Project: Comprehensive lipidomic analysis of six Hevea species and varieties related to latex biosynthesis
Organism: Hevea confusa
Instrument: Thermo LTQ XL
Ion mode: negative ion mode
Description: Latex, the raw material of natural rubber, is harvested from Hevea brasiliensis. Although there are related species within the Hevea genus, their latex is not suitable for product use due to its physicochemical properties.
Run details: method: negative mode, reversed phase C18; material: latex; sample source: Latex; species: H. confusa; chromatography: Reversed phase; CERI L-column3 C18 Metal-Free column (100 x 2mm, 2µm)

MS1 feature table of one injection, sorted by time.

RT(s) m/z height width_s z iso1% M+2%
1883 1190.6 1.9e3 7 - - -
1886 1129.3 7.0e3 7 - - -
1886 233.2 7.0e3 14 - - -
1887 699.5 3.6e3 19 - - -
1888 641.1 5.7e3 21 - - -
1890 637.2 2.5e3 10 - - -
1890 1262.7 2.1e3 7 - - -
1892 790.2 4.8e3 11 - - -
1895 789.2 5.8e3 7 - - -
1895 502.1 3.3e3 19 - - -
1895 880.4 2.3e3 13 - - -
1897 233.1 6.4e3 11 - - -
1897 1129.3 7.7e3 180 - - -
1901 425.1 3.2e3 8 - - -
1901 1262.6 2.0e3 7 - - -
1904 249.1 1.4e4 44 1 15 -
1905 701.5 3.6e3 19 - - -
1906 233.2 5.3e3 7 - - -
1907 594.2 1.9e3 6 - - -
1911 543.1 4.9e3 39 - - -
1912 699.5 6.2e3 68 - - -
1912 697.5 3.8e3 59 - - -
1912 1122.3 2.7e3 23 - - -
1912 702.5 1.7e3 12 - - -
1917 1146.0 2.7e3 30 - - -
1918 249.1 1.2e4 10 - - -
1919 502.1 2.6e3 9 - - -
1924 642.1 3.2e3 12 - - -
1926 1262.7 2.8e3 7 - - -
1929 593.2 3.5e3 22 - - -
1930 249.1 1.2e4 9 - - -
1934 1146.0 2.7e3 12 - - -
1934 701.5 4.6e3 83 - - -
1936 250.2 3.0e3 15 - - -
1936 700.5 3.0e3 16 - - -
1943 642.1 4.0e3 39 - - -
1945 249.1 1.5e4 22 - - -
1955 501.1 6.6e3 12 - - -
1955 242.9 2.3e3 5 - - -
1956 250.2 2.5e3 7 - - -
1957 1146.0 2.5e3 19 - - -
1957 1190.6 2.3e3 9 - - -
1960 214.9 2.3e3 14 - - -
1961 233.2 6.9e3 89 - - -
1961 697.5 2.9e3 26 - - -
1962 502.2 2.2e3 8 - - -
1962 880.4 1.9e3 8 - - -
1965 249.1 1.4e4 17 - - -
1966 321.9 2.4e3 6 - - -
1968 501.1 4.0e3 5 - - -
1968 243.0 3.1e3 26 - - -
1970 699.5 4.3e3 25 - - -
1974 501.1 6.2e3 35 - - -
1976 434.9 2.1e3 6 - - -
1981 1106.1 3.2e3 77 - - -
1984 214.9 2.9e3 9 - - -
1985 642.1 3.6e3 15 - - -
1986 249.1 1.6e4 11 1 18 -
1986 210.9 1.9e3 3 - - -
1986 485.1 1.8e3 6 - - -
1987 304.9 1.1e4 28 - - -
1988 434.9 2.0e3 11 - - -
1989 1146.0 2.5e3 22 - - -
1990 242.9 1.8e3 8 - - -
1996 697.5 2.7e3 15 - - -
1998 214.9 2.5e3 7 - - -
2000 304.9 9.1e3 7 - - -
2007 214.9 2.9e3 21 - - -
2008 434.9 3.0e3 31 - - -
2011 1122.3 3.4e3 139 - - -
2012 321.9 2.0e3 4 - - -
2015 880.4 2.0e3 8 - - -
2016 233.2 6.5e3 26 - - -
2024 233.4 1.4e3 8 - - -
2026 203.4 1.4e3 6 - - -
2027 249.1 1.4e4 39 - - -
2027 211.0 2.9e3 18 - - -
2028 1146.0 2.4e3 27 - - -
2031 1262.7 2.4e3 25 - - -
2032 880.4 2.2e3 12 - - -
2032 304.9 6.6e3 15 - - -
2032 214.9 1.8e3 4 - - -
2034 233.1 4.8e3 6 - - -
2038 250.1 1.7e3 7 - - -
2040 233.2 5.0e3 13 - - -
2044 880.4 2.2e3 19 - - -
2050 214.9 2.4e3 32 - - -
2063 1122.3 2.4e3 8 - - -
2066 543.1 7.0e3 174 - - -
2066 250.2 2.2e3 9 - - -
2070 1146.0 2.9e3 21 - - -
2072 233.2 6.7e3 24 - - -
2072 211.0 3.0e3 16 - - -
2075 214.9 2.1e3 15 - - -
2081 250.2 2.4e3 11 - - -
2082 214.9 2.9e3 3 - - -
2084 210.9 2.6e3 13 - - -
2084 880.4 2.1e3 11 - - -
2090 543.1 6.6e3 5 - - -
